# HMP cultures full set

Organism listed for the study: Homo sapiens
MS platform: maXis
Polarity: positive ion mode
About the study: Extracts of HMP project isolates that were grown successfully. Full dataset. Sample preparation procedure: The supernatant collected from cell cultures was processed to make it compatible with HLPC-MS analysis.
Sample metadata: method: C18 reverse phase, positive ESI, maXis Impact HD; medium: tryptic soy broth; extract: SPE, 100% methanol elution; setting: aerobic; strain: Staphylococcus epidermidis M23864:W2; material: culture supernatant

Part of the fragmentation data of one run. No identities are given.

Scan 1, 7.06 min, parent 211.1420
83.037 11
86.087 12
95.080 10
98.053 19
127.075 5
183.148 17
211.141 100

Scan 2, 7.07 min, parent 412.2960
83.078 13
84.073 63
85.095 33
95.079 25
97.095 20
101.100 11
109.097 12
111.112 19
123.111 21
129.099 26
239.237 10
283.100 17
285.245 45
286.252 12
301.117 100
302.122 23
313.274 28
314.275 10

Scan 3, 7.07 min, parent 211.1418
86.090 14
110.066 10
125.062 6
153.060 8
154.059 4
155.077 12
156.080 8
183.141 4
211.144 100

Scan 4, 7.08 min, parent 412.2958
81.063 19
84.074 56
85.075 12
85.094 32
95.077 14
97.096 23
109.095 23
111.113 8
129.097 9
137.127 9
186.113 14
211.204 16
240.243 9
283.106 20
285.237 43
301.117 100
313.273 30
357.137 8

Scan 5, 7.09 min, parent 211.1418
80.040 4
82.043 2
86.089 15
98.060 6
138.125 3
139.128 3
157.073 3
166.983 4
183.140 3
185.165 5
192.067 4
194.118 4
211.143 100

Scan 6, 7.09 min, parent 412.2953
79.046 8
81.063 17
82.059 11
83.078 9
84.073 53
85.094 11
95.079 37
123.113 13
129.098 12
151.145 8
211.205 16
239.233 7
266.078 11
283.103 11
284.089 15
285.242 28
301.117 100
313.284 13

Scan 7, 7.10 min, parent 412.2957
81.063 7
84.074 44
85.094 15
95.076 9
97.094 12
111.086 8
111.111 6
123.113 16
129.096 15
211.203 17
239.235 11
283.105 16
284.089 13
285.243 33
301.116 100
302.124 10
313.277 16
314.276 15

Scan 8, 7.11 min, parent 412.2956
81.064 13
84.073 42
85.094 12
95.079 21
97.095 7
109.097 12
123.111 11
129.099 19
137.128 12
211.207 16
239.235 12
283.105 9
285.241 60
286.243 8
301.115 100
302.120 13
313.275 13
357.144 8

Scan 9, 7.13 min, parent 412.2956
81.062 13
83.078 15
84.074 100
85.094 21
95.080 42
109.097 17
111.111 18
123.113 13
129.099 29
137.121 10
211.202 22
239.232 10
283.101 12
284.086 27
285.242 48
286.246 13
301.118 54
302.127 18

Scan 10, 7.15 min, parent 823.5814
80.943 6
84.075 11
85.093 11
101.097 8
127.146 7
184.875 6
239.236 9
275.258 6
301.115 25
301.147 6
306.136 6
368.201 6
378.825 6
388.022 8
523.478 62
524.469 28
593.217 7
823.582 100

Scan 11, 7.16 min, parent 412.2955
81.062 19
83.076 10
84.074 64
85.075 12
85.095 37
95.078 30
97.097 11
109.096 19
111.085 16
129.096 16
239.236 16
283.105 26
285.244 71
286.247 13
301.116 100
302.121 22
313.275 35
375.152 10

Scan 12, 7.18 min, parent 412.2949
81.061 26
83.082 19
84.075 52
85.094 53
95.077 33
109.096 9
123.112 11
129.098 25
211.203 40
239.236 10
283.110 13
284.088 14
285.242 70
301.116 100
302.119 8
313.272 23
314.278 9
357.146 9

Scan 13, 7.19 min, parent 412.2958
83.078 8
84.073 39
85.093 11
95.080 9
97.094 24
123.114 8
129.098 13
211.207 10
221.221 10
239.236 14
284.096 9
285.244 38
286.249 7
299.256 9
301.116 100
313.274 21
315.175 7
357.141 9

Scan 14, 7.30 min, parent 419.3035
81.062 20
83.079 13
84.073 59
85.091 16
95.079 32
97.094 30
109.095 19
123.113 11
129.097 19
137.130 10
239.236 13
266.081 11
283.100 11
284.090 13
299.259 37
301.115 100
302.122 17
313.273 31

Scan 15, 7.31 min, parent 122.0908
96.041 6
105.065 100
106.055 5
106.068 12
111.009 10
122.093 16

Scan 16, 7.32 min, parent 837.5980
81.064 4
83.077 5
84.073 6
85.092 5
96.089 4
129.091 3
151.146 5
207.207 4
248.885 4
266.078 5
301.112 15
367.259 3
373.269 4
391.999 3
537.492 52
538.491 17
539.504 4
837.597 100

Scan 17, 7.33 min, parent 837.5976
81.062 7
83.076 4
84.075 8
95.077 7
103.037 3
111.109 4
129.100 4
137.128 5
155.012 3
225.222 5
261.231 3
299.264 4
301.116 21
516.986 4
537.487 66
538.496 31
835.622 3
837.595 100

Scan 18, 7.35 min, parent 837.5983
81.061 7
83.075 3
85.095 4
95.078 8
97.093 6
111.110 2
112.122 3
123.107 5
137.123 5
266.083 3
267.271 4
301.118 17
313.265 3
537.488 53
537.563 3
538.495 26
551.201 3
837.600 100

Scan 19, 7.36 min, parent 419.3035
81.062 18
83.079 20
84.073 55
85.094 13
95.078 30
97.095 18
109.096 20
123.112 18
129.097 18
239.237 9
271.226 17
283.106 9
284.089 10
299.257 46
301.117 100
302.117 11
313.275 18
357.140 11

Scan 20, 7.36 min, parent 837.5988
95.082 3
109.094 4
123.109 5
124.035 2
129.095 4
217.063 2
239.231 2
299.264 2
301.116 22
302.121 2
341.308 2
476.958 2
536.071 2
537.492 49
538.486 15
539.482 4
555.282 2
837.598 100

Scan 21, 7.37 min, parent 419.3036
81.063 13
83.079 14
84.073 56
85.094 20
95.078 22
97.095 14
109.095 19
123.113 12
129.097 14
186.113 7
271.226 19
283.104 11
284.085 10
299.260 31
300.260 9
301.116 100
302.119 14
313.271 20

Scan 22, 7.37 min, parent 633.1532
210.020 2
223.069 3
225.041 5
227.037 3
248.994 2
268.979 3
269.989 2
285.030 2
291.124 2
297.085 3
355.075 2
356.070 4
357.069 5
371.113 4
372.097 2
373.091 4
446.130 3
633.151 100

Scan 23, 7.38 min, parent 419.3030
81.063 19
83.078 10
84.073 43
85.093 21
95.079 23
97.095 17
109.096 17
111.112 10
123.112 16
129.097 20
239.236 10
271.228 26
284.089 15
299.259 24
301.116 100
302.117 9
313.276 14
341.305 10

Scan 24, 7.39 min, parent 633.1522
223.066 11
225.037 6
225.067 4
226.042 7
227.025 4
227.050 4
265.019 5
271.178 5
285.012 14
300.071 7
301.066 7
305.136 4
346.991 7
373.080 7
373.105 7
390.768 5
556.724 5
633.150 100

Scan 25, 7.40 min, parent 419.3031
81.063 10
83.079 16
84.073 58
85.093 18
95.079 18
97.095 13
109.095 15
111.110 9
123.113 13
129.098 18
271.227 21
283.106 9
284.089 8
299.259 21
301.117 100
302.120 10
313.273 18
341.306 12

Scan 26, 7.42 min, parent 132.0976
86.088 100
87.087 8
87.996 15
88.033 6
97.013 10
100.012 7
107.007 7
118.963 6
119.995 7
120.019 8
132.100 24

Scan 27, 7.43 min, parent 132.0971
86.088 100
91.002 10
97.003 41
112.031 13
119.013 8
126.961 8
132.096 52

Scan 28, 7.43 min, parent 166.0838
84.960 10
107.035 9
120.074 100
121.080 11
124.093 14
131.042 7

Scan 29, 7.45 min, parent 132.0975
86.089 70
87.998 30
89.000 13
97.991 11
98.004 15
106.011 8
109.013 11
132.097 100

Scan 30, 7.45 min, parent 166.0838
84.953 11
105.039 7
120.076 100
121.949 6
124.079 7
131.042 6
139.083 8
139.115 15
166.088 36

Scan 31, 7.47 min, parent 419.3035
81.062 19
83.080 20
84.074 65
85.092 11
95.078 33
97.095 16
109.094 9
123.112 25
129.094 15
221.148 10
239.235 11
271.226 32
283.104 8
284.093 15
299.256 30
301.115 100
302.119 15
313.277 18

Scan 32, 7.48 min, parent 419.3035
81.062 19
84.073 65
85.095 19
95.079 16
97.093 8
109.097 14
111.110 10
123.114 14
129.096 9
271.227 15
283.105 12
284.092 14
299.259 31
301.116 100
302.119 10
313.276 10
341.304 10
357.144 9

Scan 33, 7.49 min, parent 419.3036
81.062 14
83.079 13
84.073 64
85.095 21
95.079 18
97.095 17
101.101 16
109.096 21
123.111 12
129.095 10
271.226 22
283.106 18
299.257 26
300.260 10
301.115 100
302.112 15
313.275 12
341.304 22

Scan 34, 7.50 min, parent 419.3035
81.063 17
83.077 16
84.074 83
85.093 27
95.078 41
97.095 12
101.101 21
109.094 17
129.098 16
239.240 10
271.227 33
283.102 13
284.086 16
299.261 24
300.262 11
301.117 100
313.274 17
357.146 12

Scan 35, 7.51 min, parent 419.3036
84.073 100
85.094 25
95.079 25
97.093 27
109.096 17
111.086 15
125.128 11
129.098 23
137.128 12
186.105 14
239.232 14
271.229 33
283.109 11
299.257 25
301.115 100
302.126 16
313.275 17
341.308 16

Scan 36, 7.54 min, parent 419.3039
81.062 11
83.079 12
84.073 41
85.095 11
95.080 15
97.097 12
101.101 6
109.096 15
123.112 16
129.097 11
179.174 9
239.235 9
271.225 13
299.259 26
301.115 100
313.272 8
341.302 20
357.148 11

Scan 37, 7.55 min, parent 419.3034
81.062 16
84.073 50
85.076 15
85.093 16
95.078 14
99.114 9
109.095 20
111.089 9
111.113 14
123.113 19
129.096 15
225.222 9
271.227 45
284.089 16
299.250 18
301.117 100
313.276 21
341.308 15

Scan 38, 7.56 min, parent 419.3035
81.063 24
83.076 10
84.074 46
85.093 16
95.081 21
109.095 27
123.108 25
129.098 19
203.131 13
225.228 9
271.229 15
283.098 13
299.259 31
301.074 12
301.119 100
302.121 22
313.261 16
357.142 13

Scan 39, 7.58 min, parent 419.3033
84.073 100
85.078 11
85.097 25
95.079 18
97.093 16
101.100 20
123.113 29
137.129 21
239.240 13
267.270 10
271.228 33
283.109 20
284.087 21
299.266 23
301.116 92
313.275 19
341.306 26
357.145 14

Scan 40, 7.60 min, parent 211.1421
86.073 10
86.090 10
87.096 9
95.081 11
100.069 11
110.062 14
121.093 8
127.073 9
138.108 7
153.064 11
154.067 8
154.084 9
155.082 12
193.098 12
208.922 8
211.142 100

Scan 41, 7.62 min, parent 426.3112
81.063 24
84.073 73
85.092 38
86.096 18
97.096 24
101.104 24
109.095 16
111.111 26
129.095 33
137.125 27
151.150 27
167.047 23
272.274 16
284.084 27
299.261 37
301.115 100
302.116 22
327.286 25

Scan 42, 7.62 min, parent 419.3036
81.063 22
84.075 95
95.079 25
97.096 31
111.112 27
113.127 15
123.111 17
125.132 18
184.894 13
197.196 17
284.092 27
299.264 43
301.119 100
302.116 39
313.275 18
314.274 15
341.298 14
375.129 16

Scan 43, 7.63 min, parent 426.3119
83.077 17
84.073 28
85.093 15
95.077 8
99.109 7
111.111 20
123.113 13
129.090 17
137.124 17
186.113 11
198.887 9
222.153 8
283.096 16
284.823 8
299.259 45
301.113 100
327.273 12
396.864 9

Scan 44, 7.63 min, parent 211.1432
86.089 14
112.071 9
114.011 6
154.070 5
183.147 16
211.141 100

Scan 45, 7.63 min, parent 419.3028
81.063 21
84.073 76
85.094 32
95.080 40
97.095 29
109.096 39
129.097 28
154.999 14
197.152 17
229.205 23
271.227 24
283.110 17
284.095 24
299.258 65
301.115 100
302.130 18
313.278 36
342.326 15

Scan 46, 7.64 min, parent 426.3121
83.078 24
84.073 28
95.078 36
97.094 26
109.094 12
129.098 28
130.086 12
137.127 17
165.154 12
186.108 15
203.131 12
283.101 35
284.101 15
299.260 65
301.119 100
302.117 13
327.289 24
327.343 17

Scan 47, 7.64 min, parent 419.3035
83.075 11
84.073 77
85.091 13
95.078 20
109.092 20
111.111 12
123.109 16
137.127 13
283.101 9
284.091 13
299.257 12
301.115 100
301.158 9
302.112 9
341.309 10
357.149 20
375.156 11
383.324 14

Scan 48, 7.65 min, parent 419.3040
81.063 44
83.078 18
84.070 43
85.095 15
95.080 22
97.096 15
103.029 20
109.096 30
120.959 14
123.107 18
137.126 14
266.089 13
271.225 16
283.109 20
284.085 12
299.264 19
301.116 100
313.272 33

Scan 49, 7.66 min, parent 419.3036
81.062 22
84.074 56
85.094 15
95.079 27
97.093 19
103.035 15
109.092 23
129.099 10
221.145 10
266.087 13
271.230 25
283.104 10
299.260 20
301.117 100
302.117 23
341.307 21
342.306 11
357.151 9

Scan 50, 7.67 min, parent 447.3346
83.076 10
84.073 18
85.096 17
95.079 23
109.096 17
111.112 26
129.094 8
159.151 10
198.012 8
247.058 8
266.091 10
299.261 41
300.263 9
301.117 100
341.270 9
357.146 11
358.050 11
369.340 11

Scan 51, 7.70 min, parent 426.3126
81.063 23
84.074 35
85.094 14
95.079 11
97.094 11
109.095 8
111.111 16
123.113 16
129.096 18
221.146 13
267.268 8
271.228 6
283.104 8
284.086 9
299.258 47
300.248 9
301.116 100
327.289 26

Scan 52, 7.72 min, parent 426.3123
81.063 10
84.073 55
95.081 23
109.093 16
111.088 10
129.096 9
137.135 12
207.206 6
221.153 7
266.068 7
266.085 8
285.242 13
299.262 22
300.255 8
301.115 100
302.113 8
327.296 18
357.150 14

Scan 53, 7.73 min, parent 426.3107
84.074 93
85.076 19
85.094 10
95.080 35
97.093 12
98.094 8
101.103 9
111.110 12
129.097 12
271.216 11
283.111 17
285.247 14
299.258 21
300.258 10
301.114 100
313.270 10
327.292 15
357.135 8

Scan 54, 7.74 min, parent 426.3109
83.079 15
84.073 93
85.080 16
85.094 24
95.077 23
97.095 20
109.095 15
111.114 15
124.115 13
129.096 32
283.111 19
284.093 15
285.244 23
299.260 29
301.117 100
302.117 18
327.285 34
341.307 26

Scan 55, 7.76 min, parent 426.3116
81.061 14
84.072 41
85.094 14
95.078 32
97.094 23
109.096 16
111.111 20
125.127 16
129.102 17
285.241 12
299.262 29
300.277 10
301.114 100
302.116 14
302.139 11
327.297 23
328.288 9
341.306 12

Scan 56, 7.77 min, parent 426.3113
81.064 13
83.078 13
84.074 63
85.095 23
95.078 29
97.094 19
101.100 7
123.112 14
129.097 19
137.126 10
207.220 7
267.266 8
283.101 9
285.242 31
299.259 22
301.117 100
302.115 11
341.305 15

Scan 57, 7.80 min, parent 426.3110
84.074 71
85.096 12
95.080 18
97.094 12
103.033 8
109.095 31
123.111 13
125.128 16
129.097 20
235.243 9
283.100 22
284.088 15
285.245 30
299.258 26
301.115 100
302.115 13
341.293 21
357.145 15

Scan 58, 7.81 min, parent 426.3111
81.064 8
83.077 14
84.073 42
85.094 10
95.078 20
97.094 10
101.101 7
109.094 21
123.115 13
129.096 24
130.076 7
267.270 8
284.088 9
285.240 16
299.257 12
301.117 100
327.289 8
341.306 26

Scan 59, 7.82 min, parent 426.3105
83.076 16
84.073 66
85.093 12
95.080 48
109.095 27
111.085 10
111.111 21
123.113 19
129.099 24
137.128 16
211.207 12
284.090 18
285.244 42
299.260 16
301.115 100
302.123 11
327.289 14
341.304 24

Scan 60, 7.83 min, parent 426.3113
81.062 14
84.074 52
85.094 26
95.079 21
97.093 16
101.103 9
109.095 24
123.111 14
129.097 23
137.129 14
283.103 17
284.091 25
285.242 46
299.256 25
301.115 100
302.122 13
341.304 15
357.146 11
